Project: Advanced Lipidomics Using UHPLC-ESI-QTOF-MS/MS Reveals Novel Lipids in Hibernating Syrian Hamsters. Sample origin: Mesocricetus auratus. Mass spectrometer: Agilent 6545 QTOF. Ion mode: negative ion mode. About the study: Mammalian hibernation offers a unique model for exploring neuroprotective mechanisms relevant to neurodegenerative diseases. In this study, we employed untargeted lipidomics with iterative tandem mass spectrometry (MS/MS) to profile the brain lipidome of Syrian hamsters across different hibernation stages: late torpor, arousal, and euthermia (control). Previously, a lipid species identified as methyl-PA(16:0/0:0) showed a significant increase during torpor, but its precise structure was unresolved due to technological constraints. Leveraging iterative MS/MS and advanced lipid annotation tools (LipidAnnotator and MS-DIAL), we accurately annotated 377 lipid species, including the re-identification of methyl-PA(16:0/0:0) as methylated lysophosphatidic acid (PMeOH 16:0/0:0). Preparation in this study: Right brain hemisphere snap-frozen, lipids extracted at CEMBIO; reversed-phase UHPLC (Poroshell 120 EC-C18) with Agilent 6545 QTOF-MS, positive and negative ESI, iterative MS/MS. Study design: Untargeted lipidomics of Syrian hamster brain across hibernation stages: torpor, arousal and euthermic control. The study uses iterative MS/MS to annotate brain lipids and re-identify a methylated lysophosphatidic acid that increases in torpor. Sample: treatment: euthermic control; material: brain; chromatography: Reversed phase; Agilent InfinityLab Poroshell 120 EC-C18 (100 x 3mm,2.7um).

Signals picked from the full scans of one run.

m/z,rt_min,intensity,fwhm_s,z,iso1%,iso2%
608.992,16.72,2.0e3,312,-,-,-
101.001,16.72,1.3e3,5,-,-,-
353.202,16.73,1.1e3,47,-,-,-
687.026,16.73,7.7e2,6,-,-,-
482.297,16.74,9.1e2,11,-,-,-
582.369,16.75,8.2e2,51,-,-,-
470.031,16.78,2.2e3,322,-,-,-
676.995,16.79,8.0e2,117,-,-,-
818.950,16.81,8.7e2,34,-,-,-
142.019,16.82,4.1e3,351,-,-,-
120.923,16.83,7.9e2,41,-,-,-
595.994,16.84,1.2e3,238,-,-,-
940.954,16.84,1.1e3,5,-,-,-
731.006,16.84,7.5e2,37,-,-,-
526.988,16.86,2.0e3,300,-,-,-
482.320,16.86,1.2e3,35,-,-,-
788.965,16.86,7.7e2,76,-,-,-
298.155,16.88,1.3e3,197,-,-,-
138.019,16.89,7.8e2,28,-,-,-
312.171,16.90,3.3e3,343,-,-,-
954.969,16.90,7.6e2,52,-,-,-
442.036,16.90,7.3e2,113,-,-,-
117.018,16.91,8.4e2,119,-,-,-
495.441,16.94,7.6e2,142,-,-,-
137.024,16.96,7.3e2,13,-,-,-
778.592,16.96,1.0e3,154,-,-,-
483.021,16.97,3.2e3,334,-,-,-
266.149,16.98,7.7e2,87,-,-,-
157.086,16.98,7.2e2,81,-,-,-
373.202,16.99,8.2e2,99,-,-,-
146.965,17.00,2.5e3,295,-,-,-
238.073,17.00,7.8e2,70,-,-,-
566.999,17.00,7.6e2,6,-,-,-
446.962,17.02,1.2e3,24,-,-,-
664.972,17.03,7.4e2,63,-,-,-
444.983,17.04,1.8e3,228,-,-,-
446.979,17.04,7.7e2,3,-,-,-
455.026,17.04,7.6e2,151,-,-,-
433.318,17.06,8.2e2,77,-,-,-
759.999,17.07,7.6e2,61,-,-,-
816.960,17.08,1.8e3,310,-,-,-
232.170,17.08,1.3e3,33,-,-,-
194.081,17.08,7.7e2,56,-,-,-
853.000,17.09,8.5e2,297,-,-,-
677.025,17.09,7.9e2,45,-,-,-
832.931,17.10,7.9e2,100,-,-,-
732.982,17.11,1.8e3,269,1,30,-
213.149,17.11,7.3e2,14,-,-,-
205.159,17.12,7.6e2,19,-,-,-
577.024,17.15,7.6e2,6,-,-,-
786.990,17.16,8.0e2,185,-,-,-
237.080,17.17,1.1e3,32,-,-,-
774.969,17.19,2.2e3,310,-,-,-
306.025,17.19,1.8e3,259,-,-,-
566.999,17.19,8.6e2,18,1,57,-
101.001,17.21,1.3e3,7,-,-,-
446.978,17.21,7.5e2,3,-,-,-
326.186,17.22,4.2e3,343,-,-,-
690.998,17.22,1.6e3,314,1,26,-
362.980,17.25,1.6e3,313,-,-,-
305.055,17.25,8.5e2,5,-,-,-
416.988,17.25,8.0e2,45,-,-,-
591.020,17.29,9.5e2,12,-,-,-
868.993,17.31,7.9e2,126,-,-,-
404.267,17.31,7.6e2,40,-,-,-
327.182,17.33,1.3e3,45,-,-,-
820.908,17.33,7.7e2,239,-,-,-
446.979,17.33,7.5e2,4,-,-,-
382.376,17.34,8.8e2,84,-,-,-
663.001,17.34,8.2e2,73,-,-,-
983.994,17.35,1.3e3,351,-,-,-
379.155,17.35,7.6e2,18,-,-,-
277.027,17.36,2.1e3,324,-,-,-
446.960,17.36,1.0e3,8,-,-,-
529.273,17.36,1.2e3,349,-,-,-
513.990,17.37,1.2e3,68,-,-,-
101.001,17.39,1.4e3,8,-,-,-
818.950,17.39,8.0e2,51,-,-,-
482.297,17.39,7.3e2,5,-,-,-
417.209,17.40,7.6e2,60,-,-,-
488.969,17.41,9.3e2,183,-,-,-
815.988,17.43,7.7e2,183,-,-,-
186.112,17.44,9.7e2,16,-,-,-
200.946,17.45,8.9e2,63,-,-,-
731.005,17.45,7.2e2,56,-,-,-
304.046,17.46,1.3e3,225,-,-,-
778.590,17.46,8.7e2,39,-,-,-
205.159,17.46,8.5e2,36,-,-,-
552.032,17.46,7.4e2,14,-,-,-
563.027,17.46,7.3e2,4,-,-,-
693.971,17.46,1.0e3,97,-,-,-
401.018,17.46,7.2e2,134,-,-,-
801.017,17.47,8.5e2,4,-,-,-
475.173,17.48,9.0e2,94,-,-,-
199.006,17.49,1.0e3,31,-,-,-
325.148,17.50,7.3e2,12,-,-,-
221.153,17.50,7.2e2,30,-,-,-
364.956,17.54,7.9e2,129,-,-,-
181.991,17.54,7.2e2,44,-,-,-
650.978,17.56,1.9e3,296,-,-,-
127.075,17.56,8.5e2,105,-,-,-
145.049,17.56,7.4e2,27,-,-,-
341.198,17.56,9.7e2,6,-,-,-
137.024,17.57,8.1e2,30,-,-,-
143.990,17.62,5.7e3,312,-,-,-
997.012,17.64,2.1e3,348,-,-,-
171.065,17.64,1.6e3,86,-,-,-
381.232,17.64,7.7e2,112,-,-,-
734.962,17.66,9.0e2,198,-,-,-
746.975,17.70,8.8e2,27,-,-,-
443.257,17.71,7.5e2,37,-,-,-
183.004,17.73,3.0e3,315,-,-,-
341.199,17.73,9.3e2,16,-,-,-
898.962,17.74,1.2e3,299,-,-,-
482.319,17.74,9.0e2,66,-,-,-
692.968,17.75,1.5e3,175,-,-,-
663.001,17.75,7.4e2,23,-,-,-
471.032,17.75,7.2e2,35,-,-,-
687.023,17.76,9.8e2,75,-,-,-
591.022,17.76,8.3e2,26,-,-,-
858.950,17.76,7.7e2,29,-,-,-
1023.976,17.78,1.4e3,395,-,-,-
509.019,17.80,1.0e3,19,-,-,-
570.971,17.81,9.0e2,66,-,-,-
482.297,17.82,8.5e2,21,-,-,-
288.995,17.82,7.9e2,32,-,-,-
446.967,17.83,8.8e2,4,-,-,-
461.334,17.84,7.8e2,48,-,-,-
265.007,17.85,2.2e3,324,-,-,-
118.969,17.85,1.7e3,57,-,-,-
426.365,17.85,7.3e2,33,-,-,-
171.101,17.86,1.8e3,110,-,-,-
319.015,17.88,1.1e3,180,-,-,-
790.945,17.89,7.7e2,13,-,-,-
605.022,17.90,1.4e3,101,-,-,-
718.013,17.93,1.3e3,269,-,-,-
870.967,17.93,7.4e2,40,-,-,-
115.919,17.94,5.0e3,347,-,-,-
121.029,17.94,1.7e3,30,-,-,-
591.019,17.94,7.8e2,4,-,-,-
895.009,17.95,1.3e3,287,-,-,-
804.935,17.95,9.0e2,106,-,-,-
757.020,17.96,5.0e3,239,1,20,-
551.023,17.96,4.9e3,315,1,17,-
856.973,17.96,1.8e3,296,-,-,-
1046.995,17.96,1.5e3,4,-,-,-
880.997,17.96,1.4e3,299,-,-,-
896.985,17.96,1.3e3,291,-,-,-
882.982,17.96,1.3e3,188,-,-,-
900.943,17.96,1.3e3,285,-,-,-
718.985,17.96,7.6e2,7,1,49,-
429.013,17.96,5.7e3,327,-,-,-
923.004,17.96,5.1e3,4,1,23,-
924.979,17.96,3.4e3,4,1,24,-
635.008,17.96,2.7e3,243,1,21,-
884.964,17.96,2.6e3,30,1,23,-
964.993,17.96,2.1e3,4,-,-,-
844.950,17.96,1.5e3,156,1,39,-
839.025,17.96,1.4e3,6,-,-,-
938.989,17.96,1.3e3,305,-,-,-
1170.986,17.96,1.2e3,4,1,35,-
348.013,17.96,1.2e3,82,-,-,-
1088.984,17.96,1.1e3,4,-,-,-
221.003,17.96,9.7e2,14,-,-,-
139.022,17.96,9.1e2,3,-,-,-
1128.994,17.96,7.5e2,5,-,-,-
1252.988,17.96,7.4e2,8,-,-,-
759.000,17.97,1.7e3,233,-,-,-
554.978,17.97,1.1e3,5,-,-,-
472.976,17.97,9.3e2,9,-,-,-
1006.981,17.97,8.7e2,10,-,-,-
596.966,17.97,8.4e2,2,-,-,-
842.964,17.97,8.3e2,71,1,82,-
760.971,17.97,7.5e2,4,-,-,-
636.981,17.97,7.2e2,13,-,-,-
430.986,17.98,1.1e3,6,-,-,-
676.996,17.98,9.9e2,16,-,-,-
512.990,17.98,9.5e2,4,-,-,-
348.983,17.98,9.0e2,5,-,-,-
266.981,17.98,8.6e2,5,-,-,-
111.044,17.98,8.4e2,3,-,-,-
134.989,17.98,7.5e2,7,-,-,-
341.107,17.98,7.3e2,3,-,-,-
123.969,17.99,3.7e3,5,-,-,-
184.896,17.99,3.5e3,3,-,-,-
126.058,17.99,3.4e3,4,-,-,-
1020.025,17.99,3.0e3,3,1,24,-
492.969,17.99,3.0e3,4,1,20,-
656.976,17.99,2.5e3,3,1,19,-
842.591,17.99,2.3e3,4,1,62,-
471.002,17.99,2.0e3,4,-,-,-
780.966,17.99,1.9e3,3,-,-,-
816.575,17.99,1.8e3,5,1,58,-
844.604,17.99,1.6e3,2,1,48,-
186.897,17.99,1.5e3,2,-,-,-
388.999,17.99,1.3e3,5,-,-,-
1039.925,17.99,1.3e3,6,1,50,-
390.891,17.99,1.2e3,3,-,-,-
131.034,17.99,1.2e3,10,-,-,-
188.898,17.99,1.1e3,3,-,-,-
